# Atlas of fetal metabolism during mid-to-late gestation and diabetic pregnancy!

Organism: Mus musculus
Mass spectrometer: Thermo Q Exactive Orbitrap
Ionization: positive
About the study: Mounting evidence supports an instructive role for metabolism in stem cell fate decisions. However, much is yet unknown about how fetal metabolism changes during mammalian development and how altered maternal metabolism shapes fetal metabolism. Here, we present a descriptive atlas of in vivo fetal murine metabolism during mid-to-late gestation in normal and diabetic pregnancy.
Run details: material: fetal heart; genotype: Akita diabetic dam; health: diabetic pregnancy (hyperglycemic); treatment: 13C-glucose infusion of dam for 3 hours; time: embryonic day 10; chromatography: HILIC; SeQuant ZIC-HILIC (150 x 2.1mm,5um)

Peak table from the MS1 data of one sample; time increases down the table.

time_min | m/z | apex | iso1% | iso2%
17.08 | 218.860 | 7.5e3 | - | -
17.08 | 212.076 | 6.6e3 | - | -
17.08 | 112.932 | 6.5e3 | - | -
17.08 | 196.938 | 6.3e3 | - | -
17.08 | 235.957 | 5.6e3 | - | -
17.08 | 512.768 | 4.8e3 | - | -
17.14 | 178.903 | 3.4e4 | - | -
17.14 | 202.918 | 2.6e4 | - | -
17.14 | 180.904 | 2.3e4 | - | -
17.14 | 158.922 | 1.9e4 | - | -
17.14 | 212.064 | 1.8e4 | - | -
17.14 | 234.923 | 9.4e3 | - | -
17.14 | 390.829 | 8.7e3 | - | -
17.14 | 394.846 | 7.4e3 | - | -
17.14 | 212.112 | 4.9e3 | - | -
17.14 | 212.941 | 4.7e3 | - | -
17.14 | 296.885 | 4.3e3 | - | -
17.20 | 218.896 | 5.7e4 | - | -
17.20 | 209.069 | 3.2e4 | - | -
17.20 | 284.867 | 2.6e4 | - | -
17.20 | 242.911 | 1.8e4 | - | -
17.20 | 136.947 | 1.6e4 | - | -
17.20 | 219.930 | 1.6e4 | - | -
17.20 | 142.027 | 1.2e4 | - | -
17.20 | 378.874 | 1.1e4 | - | -
17.20 | 242.879 | 8.0e3 | - | -
17.20 | 204.916 | 7.4e3 | - | -
17.20 | 152.924 | 6.0e3 | - | -
17.20 | 202.886 | 5.9e3 | - | -
17.20 | 300.894 | 5.8e3 | - | -
17.20 | 434.868 | 5.7e3 | - | -
17.20 | 290.918 | 5.3e3 | - | -
17.20 | 278.912 | 5.3e3 | - | -
17.20 | 312.026 | 4.9e3 | - | -
17.20 | 356.016 | 4.4e3 | - | -
17.20 | 322.903 | 4.3e3 | - | -
17.26 | 212.061 | 2.6e4 | - | -
17.26 | 289.934 | 9.1e3 | - | -
17.26 | 356.890 | 8.2e3 | - | -
17.26 | 312.900 | 8.0e3 | - | -
